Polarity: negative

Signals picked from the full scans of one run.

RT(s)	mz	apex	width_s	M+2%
388	606.351	1.1e1	4	-
388	608.138	4.1e0	7	-
389	447.184	2.1e1	3	-
389	174.879	1.2e1	8	-
389	114.943	1.1e1	3	-
389	262.864	1.3e1	4	-
389	835.281	7.1e0	6	-
390	125.933	8.1e0	7	-
390	206.979	2.4e1	6	-
390	563.345	1.6e1	5	-
390	789.283	5.1e0	4	-
391	117.927	1.5e1	2	-
391	707.388	5.1e0	5	-
391	135.901	6.1e0	5	-
392	145.936	1.3e1	3	-
392	183.020	1.3e1	10	-
392	103.922	2.4e1	7	-
392	173.868	1.4e1	4	-
392	629.275	7.0e0	4	-
392	152.909	5.1e0	5	-
393	101.934	7.6e0	3	-
394	761.300	1.1e1	2	-
394	100.936	2.4e1	20	-
394	112.986	5.3e0	4	-
394	128.925	4.1e0	4	-
395	471.193	2.4e1	5	-
395	779.322	1.9e1	6	-
395	118.932	5.1e0	4	-
395	162.986	1.5e1	9	-
395	795.321	1.1e1	5	-
395	805.289	9.4e0	4	-
395	225.120	7.0e0	7	-
395	753.230	4.1e0	3	-
396	561.339	1.8e1	5	-
396	743.272	4.1e0	5	-
397	563.346	1.2e1	4	-
397	127.931	6.1e0	3	-
398	150.922	5.5e0	4	-
398	791.257	4.1e0	5	-
399	183.017	1.3e1	4	-
399	134.992	1.4e1	11	-
399	492.084	1.1e1	3	-
399	123.908	6.1e0	5	-
400	173.874	1.4e1	5	-
401	779.301	1.2e1	3	-
401	118.995	9.1e0	5	-
401	661.274	2.0e1	3	-
401	506.127	1.2e1	3	-
402	534.066	2.2e1	4	-
402	112.992	9.1e0	7	-
403	178.977	1.3e1	3	-
404	118.938	9.1e0	4	-
404	115.921	2.7e1	5	-
404	187.856	6.1e0	5	-
405	262.868	1.1e1	5	-
405	601.270	9.1e0	5	-
406	446.140	2.6e1	5	-
406	445.146	4.7e1	4	-
406	619.315	6.4e0	5	-
406	180.911	5.1e0	3	-
407	125.935	9.1e0	5	-
407	577.340	6.1e0	5	-
407	822.293	4.1e0	3	-
407	821.369	4.4e0	3	-
408	645.259	1.2e1	4	-
408	573.281	6.1e0	3	-
408	146.943	2.3e1	9	-
408	101.946	1.1e1	9	-
408	543.048	9.1e0	3	-
408	745.215	6.1e0	3	-
409	135.905	5.1e0	5	-
410	561.338	1.0e1	3	-
410	114.942	9.4e0	3	-
411	144.927	1.7e1	11	-
412	173.870	1.4e1	6	-
412	178.982	1.4e1	5	-
413	235.930	6.1e0	4	-
413	617.274	5.1e0	4	-
414	165.910	6.5e0	6	-
414	115.921	3.3e1	10	-
414	603.335	2.0e1	6	-
414	135.906	7.1e0	3	-
414	225.892	5.1e0	5	-
415	262.867	1.4e1	6	-
416	174.876	1.3e1	3	-
416	125.930	1.3e1	5	-
416	118.998	8.1e0	6	-
416	134.990	1.5e1	15	-
416	218.876	1.1e1	6	-
417	495.255	6.1e0	4	-
417	490.080	2.0e1	5	-
417	145.932	1.9e1	21	-
417	688.297	5.1e0	4	-
418	112.992	8.1e0	4	-
418	125.877	5.1e0	6	-
418	206.976	2.9e1	8	-
418	114.937	1.4e1	4	-
418	178.988	1.3e1	5	-
419	101.939	9.1e0	3	-
419	103.924	1.4e1	5	-
419	491.097	1.0e1	4	-
419	118.942	6.7e0	5	-
419	143.994	5.1e0	5	-
421	117.932	2.3e1	17	-
421	178.977	1.3e1	4	-
422	143.113	7.0e0	3	-
422	190.930	1.4e1	8	-
422	272.798	6.1e0	5	-
422	147.897	5.1e0	3	-
423	146.942	2.1e1	16	-
423	603.338	1.4e1	7	-
424	128.932	5.1e0	5	-
425	162.987	2.0e1	7	-
426	990.331	4.1e0	4	-
426	100.936	2.7e1	17	-
426	103.923	1.8e1	11	-
426	134.990	1.3e1	7	-
426	262.869	1.2e1	4	-
427	151.923	8.1e0	3	-
428	145.936	1.8e1	3	-
428	163.921	6.1e0	5	-
428	174.875	1.6e1	11	-
428	118.997	1.1e1	3	-
429	144.925	1.1e1	4	-
430	218.875	1.4e1	10	-
431	151.926	5.1e0	3	-
433	853.442	1.0e1	5	-
433	195.922	5.1e0	4	-
434	162.984	2.2e1	5	-
434	262.863	1.2e1	9	-
435	591.377	4.1e0	6	-
436	144.926	2.0e1	9	-
436	103.919	1.9e1	4	-
436	172.872	1.0e1	9	-
436	147.897	7.4e0	4	-
436	171.876	5.2e0	5	-
436	137.012	4.3e1	60	-
436	103.927	1.8e1	9	-
436	183.022	1.2e1	3	-
436	162.905	8.1e0	3	-
437	134.990	1.5e1	5	-
437	180.971	6.7e0	4	-
437	225.902	7.0e0	6	-
438	100.938	2.6e1	3	-
439	112.990	5.1e0	6	-
440	146.943	2.0e1	4	-
440	335.798	6.1e0	5	-
441	162.986	1.4e1	5	-
441	352.857	1.2e1	3	-
442	118.992	1.0e1	7	-
442	477.106	6.6e0	4	-
443	125.932	1.7e1	4	-
443	174.880	9.3e0	2	-
443	599.276	4.1e0	3	-
444	145.934	2.5e1	11	-
444	187.855	9.9e0	3	-
444	125.879	6.1e0	7	-
444	114.936	8.6e0	4	-
445	176.849	6.1e0	3	-
446	144.924	1.6e1	4	-
446	134.989	1.4e1	8	-
446	225.151	6.1e0	4	-
446	113.929	4.1e0	5	-
446	162.986	2.5e1	18	-
446	183.017	1.6e1	13	-
446	127.947	7.1e0	4	-
447	206.977	3.3e1	19	-
448	589.365	1.6e1	4	-
448	135.904	9.1e0	4	-
449	134.986	1.2e1	6	-
449	134.900	8.1e0	7	-
449	125.874	7.1e0	5	-
450	242.181	4.4e1	3	-
450	206.975	2.4e1	4	-
450	262.867	1.2e1	4	-
451	689.345	1.2e1	5	-
451	190.882	7.1e0	4	-
451	101.933	7.1e0	5	-
453	174.878	1.5e1	7	-
453	134.895	1.0e1	8	-
453	143.111	8.9e0	3	-
454	190.935	1.4e1	6	-
454	307.851	6.1e0	5	-
454	173.939	4.9e0	7	-
455	329.238	1.2e1	9	-
455	112.985	7.1e0	6	-
456	144.926	2.1e1	7	-
456	217.873	8.1e0	3	-
456	146.943	2.3e1	13	-
456	134.989	1.8e1	5	-
457	589.366	9.7e0	4	-
457	137.010	3.3e1	8	-
457	114.939	1.5e1	3	-
458	187.984	9.1e0	4	-
458	102.950	3.7e1	6	-
459	576.099	9.1e0	6	-
459	555.267	5.1e0	7	-
459	206.976	3.6e1	11	-
460	187.859	8.1e0	4	-
461	145.928	1.4e1	6	-
461	235.928	7.1e0	6	-
461	217.866	1.1e1	7	-
461	229.022	6.1e0	5	-
461	175.878	5.1e0	6	-
462	102.952	3.9e1	64	-
462	172.871	1.2e1	5	-
462	180.904	7.1e0	5	-
464	183.019	2.1e1	6	-
464	178.984	1.3e1	5	-
464	190.927	1.1e1	4	-
464	164.897	5.1e0	5	-
464	134.886	5.1e0	4	-
465	146.940	2.7e1	12	-
465	104.932	7.8e0	4	-
465	112.987	7.1e0	6	-
465	216.867	8.1e0	4	-
466	125.930	1.4e1	5	-
466	469.786	8.1e0	5	-
467	162.985	1.9e1	7	-
467	126.937	5.1e0	4	-
467	134.991	1.4e1	4	-
467	135.905	8.1e0	7	-
468	100.936	4.0e1	18	-
468	118.936	1.3e1	3	-
468	104.932	5.1e0	4	-
470	103.924	1.7e1	5	-
470	101.937	1.4e1	14	-
470	272.805	6.1e0	5	-
471	145.934	1.9e1	10	-
471	190.879	6.3e0	4	-
471	118.943	7.6e0	4	-
471	378.791	6.1e0	4	-
471	127.876	5.6e0	4	-
472	100.933	2.8e1	3	-
472	180.976	5.1e0	5	-
473	100.935	3.6e1	37	-
473	178.982	1.5e1	12	-
473	187.982	7.1e0	7	-
474	101.942	1.8e1	4	-
474	217.872	9.1e0	8	-
474	143.988	7.1e0	4	-
474	112.988	7.1e0	11	-
474	162.990	1.9e1	9	-
474	517.117	7.3e0	3	-
474	134.901	7.1e0	7	-
474	135.908	5.1e0	5	-
476	206.977	3.1e1	17	-
476	127.934	7.1e0	3	-
477	103.921	1.7e1	5	-
477	531.291	1.0e1	5	-
477	199.863	6.1e0	4	-
478	173.878	1.8e1	18	-
478	216.862	8.1e0	5	-
478	127.873	4.1e0	4	-
478	174.877	1.5e1	11	-
478	218.874	1.4e1	4	-
479	146.942	2.3e1	31	-
480	563.104	5.3e1	3	-
480	562.103	4.7e1	10	-
480	137.011	3.9e1	23	-
480	183.019	1.5e1	4	-
480	518.098	9.1e0	3	-
481	563.114	5.2e1	7	-
481	517.113	1.8e1	11	-
481	162.986	1.7e1	11	-
482	117.932	3.0e1	15	-
483	144.926	2.0e1	5	-
483	448.105	4.1e0	5	-
483	112.991	1.0e1	3	-
483	352.861	7.1e0	7	-
485	145.935	2.1e1	4	-
485	216.865	6.5e0	3	-
485	123.904	5.1e0	5	-
485	151.922	5.1e0	6	-
485	907.373	4.1e0	5	-
485	127.874	4.1e0	5	-
486	206.979	2.9e1	4	-
486	114.936	1.6e1	6	-
486	145.931	2.4e1	8	-
486	218.876	1.7e1	5	-
486	118.932	1.2e1	10	-
486	135.907	7.1e0	7	-
486	560.099	4.1e0	4	-
487	103.924	2.0e1	12	-
487	476.114	5.1e0	4	-
488	125.931	2.3e1	7	-
488	262.859	1.8e1	5	-
488	134.991	1.2e1	4	-
488	102.951	3.4e1	5	-
488	352.847	7.1e0	6	-
489	144.926	3.0e1	3	-
490	178.983	1.5e1	6	-
490	112.988	9.1e0	4	-
490	118.995	9.1e0	6	-
490	118.936	8.4e0	7	-
490	216.862	7.1e0	6	-
490	173.928	6.1e0	5	-
491	562.114	2.9e1	9	-
491	229.028	6.1e0	5	-
491	127.943	5.1e0	4	-
492	173.932	8.3e0	3	-
492	333.794	5.1e0	5	-
492	103.920	1.6e1	7	-
492	101.938	1.4e1	7	-
493	206.975	3.0e1	8	-
494	125.932	2.0e1	13	-
494	217.864	1.2e1	6	-
494	129.934	8.9e0	3	-
494	127.936	7.1e0	3	-
494	128.934	5.1e0	5	-
494	528.293	4.1e0	5	-
494	218.874	1.3e1	6	-
495	145.934	2.4e1	17	-
495	118.928	6.3e0	5	-
496	112.992	1.0e1	3	-
497	117.929	2.6e1	7	-
497	174.880	1.8e1	3	-
497	162.988	1.5e1	3	-
497	101.943	1.4e1	5	-
498	171.881	6.1e0	6	-
498	187.972	9.1e0	3	-
499	125.873	7.7e0	8	-
499	144.928	3.1e1	9	-
499	134.900	1.1e1	10	-
500	188.861	9.1e0	4	-
500	127.877	5.1e0	4	-
502	172.869	1.1e1	4	-
502	130.892	5.1e0	4	-
502	118.937	1.4e1	6	-
502	134.993	1.2e1	2	-
502	112.988	1.1e1	2	-
503	101.938	1.2e1	4	-
503	135.910	9.1e0	4	-
503	183.019	1.4e1	6	-
503	557.286	4.1e0	4	-
504	118.933	1.5e1	6	-
504	187.982	8.1e0	3	-
505	206.979	3.3e1	9	-
505	117.934	2.2e1	8	-
506	125.937	1.8e1	3	-
506	128.931	5.1e0	8	-
507	137.010	3.2e1	5	-
507	469.789	1.3e1	4	-
507	103.926	1.2e1	5	-
507	135.904	7.1e0	4	-
508	117.930	2.5e1	10	-
508	173.873	2.2e1	10	-
508	178.982	1.3e1	6	-
509	103.952	6.1e0	6	-
510	100.935	4.0e1	7	-
510	144.926	2.6e1	13	-
510	134.900	1.2e1	5	-
510	199.852	9.7e0	4	-
510	162.984	1.7e1	6	-
510	225.893	8.1e0	3	-
511	352.857	1.0e1	4	-
512	189.865	6.1e0	5	-
513	135.907	9.1e0	4	-
514	146.940	1.8e1	3	-
514	175.865	8.1e0	5	-
514	128.936	6.1e0	5	-
514	146.945	1.7e1	5	-
515	134.895	1.4e1	3	-
515	173.875	2.2e1	11	-
515	114.936	1.7e1	9	-
515	118.936	9.1e0	6	-
515	125.877	8.4e0	5	-
516	101.946	1.8e1	6	-
517	117.933	2.7e1	9	-
518	118.925	1.1e1	8	-
518	118.997	1.0e1	3	-
518	272.791	9.1e0	4	-
518	171.935	8.1e0	5	-
518	216.862	7.1e0	8	-
518	104.936	5.1e0	5	-
519	165.904	5.1e0	6	-
520	112.988	8.1e0	4	-
521	146.939	1.9e1	7	-
521	134.893	6.8e0	6	-
522	117.930	3.0e1	6	-
522	118.939	8.0e0	5	-
523	206.980	2.7e1	3	-
523	183.021	1.6e1	8	-
523	190.931	1.3e1	6	-
524	102.951	3.4e1	39	-
525	173.878	1.5e1	4	-
525	134.989	1.4e1	4	-
526	123.907	4.1e0	4	-
526	162.981	1.7e1	5	-
527	137.012	4.4e1	112	-
527	125.931	2.5e1	10	-
527	112.987	9.1e0	3	-
528	101.943	1.4e1	4	-
529	146.941	1.9e1	4	-
530	161.920	5.1e0	4	-
530	125.881	8.1e0	4	-
531	206.976	3.7e1	15	-
531	162.987	1.4e1	5	-
531	171.933	4.5e0	6	-
532	118.932	1.0e1	5	-
